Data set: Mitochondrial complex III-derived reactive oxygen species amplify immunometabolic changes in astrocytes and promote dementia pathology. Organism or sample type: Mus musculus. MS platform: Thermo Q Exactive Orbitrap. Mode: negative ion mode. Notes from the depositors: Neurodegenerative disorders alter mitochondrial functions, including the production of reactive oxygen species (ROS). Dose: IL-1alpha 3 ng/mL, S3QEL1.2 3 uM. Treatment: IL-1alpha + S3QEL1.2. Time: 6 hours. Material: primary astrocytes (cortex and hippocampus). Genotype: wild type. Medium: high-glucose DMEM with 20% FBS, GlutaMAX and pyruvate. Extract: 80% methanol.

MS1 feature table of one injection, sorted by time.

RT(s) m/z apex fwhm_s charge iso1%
734 861.072 4.5e4 6 - -
734 261.109 4.4e4 10 - -
734 635.122 3.8e4 7 - -
734 128.040 3.4e4 10 - -
734 213.051 3.3e4 19 - -
734 294.083 3.3e4 9 - -
734 113.061 3.1e4 9 - -
734 204.070 3.0e4 6 - -
735 417.037 3.2e5 6 1 12
735 99.006 1.9e5 68 - -
735 268.916 1.3e5 9 - -
735 183.041 1.1e5 12 - -
735 344.023 1.1e5 22 - -
735 684.051 1.0e5 7 - -
735 307.151 1.0e5 12 - -
735 710.047 7.5e4 6 - -
735 186.041 7.3e4 11 - -
735 398.955 6.8e4 5 - -
735 329.028 6.8e4 5 - -
735 387.117 5.8e4 11 - -
735 136.892 5.7e4 36 - -
735 169.062 5.6e4 38 - -
735 644.030 4.2e4 5 - -
735 155.035 2.9e4 7 - -
735 229.029 2.8e4 5 - -
736 497.102 2.0e5 13 1 26
736 265.974 1.0e5 9 - -
736 151.521 9.0e4 9 - -
736 239.034 7.7e4 11 - -
736 252.924 7.5e4 16 - -
736 112.052 6.5e4 18 - -
736 148.025 4.1e4 9 - -
736 182.046 3.7e4 16 - -
736 142.015 3.5e4 16 - -
736 155.071 2.7e4 7 - -
737 726.033 2.2e5 6 - -
737 345.016 2.1e5 6 - -
737 404.053 1.2e5 19 - -
737 257.007 1.2e5 6 - -
737 347.039 7.1e4 6 - -
737 133.052 4.3e4 16 - -
737 199.001 4.1e4 5 - -
737 219.062 4.0e4 10 - -
737 139.999 3.3e4 20 - -
737 336.062 2.8e4 5 - -
739 405.982 3.4e5 8 - -
739 308.005 3.3e5 9 - -
739 268.983 2.9e5 6 - -
739 197.895 2.7e5 7 - -
739 388.065 1.9e5 5 - -
739 224.023 1.5e5 6 - -
739 227.202 4.8e4 21 - -
739 135.031 4.7e4 22 - -
739 134.025 3.9e4 9 - -
739 202.036 3.5e4 6 - -
739 231.027 3.5e4 5 - -
740 135.945 3.1e5 12 - -
740 241.059 2.5e5 11 - -
740 192.023 8.7e4 83 - -
741 237.988 2.9e5 7 - -
741 103.040 1.1e5 113 - -
741 86.025 1.1e5 92 - -
741 79.966 9.0e4 4 - -
741 121.031 8.9e4 62 - -
742 73.029 3.3e5 24 - -
742 238.981 3.1e5 26 - -
742 194.920 2.6e5 7 - -
742 276.937 2.5e5 19 - -
742 96.960 2.3e5 5 - -
742 96.962 2.1e5 10 - -
742 78.956 1.5e5 6 - -
742 202.072 1.4e5 21 - -
742 189.051 1.3e5 16 - -
742 262.093 1.3e5 13 - -
744 415.845 3.3e5 29 - -
744 184.986 3.1e5 18 - -
744 140.035 1.9e5 404 - -
744 416.850 1.8e5 27 - -
744 79.966 1.6e5 6 - -
744 166.015 6.3e4 10 - -
744 82.041 3.6e4 37 - -
745 445.053 3.3e5 15 - -
745 782.806 3.1e5 18 - -
745 392.904 2.7e5 16 - -
745 99.009 2.5e5 11 - -
745 73.233 2.2e5 16 - -
745 510.845 1.8e5 6 - -
745 413.870 1.3e5 10 - -
745 880.783 1.3e5 13 - -
745 139.980 1.2e5 7 - -
745 73.215 7.3e4 13 - -
745 185.082 7.1e4 101 - -
746 634.744 2.3e5 21 - -
746 214.996 2.3e5 10 - -
746 80.963 2.0e5 16 - -
746 264.952 1.8e5 23 - -
746 245.007 5.9e4 17 - -
747 140.976 2.8e5 19 - -
747 791.319 1.3e5 7 - -
747 77.884 5.5e4 16 - -
747 83.014 4.2e4 8 - -
748 176.875 2.3e5 11 - -
748 146.028 2.2e5 13 - -
748 314.893 1.7e5 11 - -
748 167.997 1.3e5 8 - -
748 537.743 5.8e4 11 - -
748 298.855 5.4e4 34 - -
750 194.967 2.3e5 19 - -
751 397.889 2.5e5 30 - -
751 175.947 1.7e5 26 - -
751 87.020 1.4e5 397 - -
751 176.959 5.6e4 9 - -
751 180.059 5.6e4 12 - -
752 198.917 3.1e5 27 - -
752 236.902 2.0e5 28 - -
752 137.036 1.9e5 7 - -
752 416.841 1.9e5 18 - -
752 338.988 1.5e5 22 - -
752 193.035 1.5e5 12 - -
752 79.966 1.4e5 9 - -
752 618.784 1.3e5 23 - -
752 94.030 1.1e5 4 - -
752 840.306 1.1e5 7 - -
752 181.072 1.1e5 20 - -
752 226.012 9.4e4 5 - -
752 154.928 4.5e4 35 - -
753 123.020 1.7e5 12 - -
753 316.868 1.5e5 27 - -
753 154.014 1.3e5 18 - -
753 192.014 1.0e5 28 - -
753 138.031 9.5e4 6 - -
753 127.003 4.1e4 9 - -
754 273.002 1.3e5 9 - -
754 178.960 1.1e5 29 - -
754 283.264 1.1e5 5 - -
754 95.025 9.0e4 12 - -
754 300.909 8.4e4 21 - -
754 277.033 8.0e4 5 - -
756 96.995 3.1e5 10 - -
756 732.722 2.5e5 23 - -
756 126.031 1.4e5 35 - -
756 176.872 1.1e5 15 - -
756 157.014 8.1e4 22 - -
756 271.933 7.8e4 10 - -
756 495.866 7.7e4 22 - -
756 165.056 7.3e4 63 - -
756 184.061 7.1e4 33 - -
756 164.035 6.7e4 6 - -
756 132.302 2.5e4 7 - -
757 496.863 2.7e5 35 - -
757 194.872 2.7e5 9 - -
757 96.943 2.6e5 9 - -
757 652.755 1.5e5 21 - -
757 436.828 1.3e5 27 - -
757 96.981 9.2e4 18 - -
757 115.015 8.2e4 299 - -
757 171.020 6.7e4 33 - -
757 112.052 2.6e4 24 - -
758 99.009 1.4e5 298 - -
758 194.923 1.3e5 5 - -
758 156.030 1.2e5 298 - -
758 171.103 6.9e4 297 - -
758 156.912 6.1e4 11 - -
758 308.057 5.8e4 25 - -
758 123.028 5.0e4 11 - -
759 157.025 5.6e4 7 - -
759 215.033 5.5e4 5 - -
759 222.070 5.0e4 21 - -
761 116.035 2.8e5 311 - -
761 138.020 2.8e5 417 - -
761 123.056 8.6e4 300 - -
761 454.976 7.5e4 16 - -
761 147.020 7.1e4 13 - -
761 232.902 5.5e4 18 - -
761 253.093 5.4e4 10 - -
761 478.921 4.8e4 14 - -
761 336.876 4.3e4 7 - -
761 136.048 2.7e4 27 - -
762 146.046 2.7e5 22 - -
762 191.056 9.2e4 138 - -
762 135.031 8.3e4 37 - -
762 612.800 7.1e4 21 - -
762 152.035 6.7e4 304 - -
762 394.846 6.3e4 12 - -
762 242.080 6.3e4 30 - -
762 154.062 6.2e4 37 - -
762 271.105 6.2e4 11 - -
762 307.080 6.1e4 19 - -
762 151.051 5.9e4 6 - -
762 335.879 5.6e4 28 - -
762 187.097 5.5e4 21 - -
762 99.045 5.3e4 25 - -
762 142.014 4.7e4 15 - -
762 116.983 4.4e4 17 - -
763 534.804 1.9e5 36 - -
763 560.139 1.9e5 14 - -
763 137.987 1.0e5 24 - -
763 162.041 5.4e4 17 - -
763 171.139 4.3e4 29 - -
763 197.056 4.1e4 12 - -
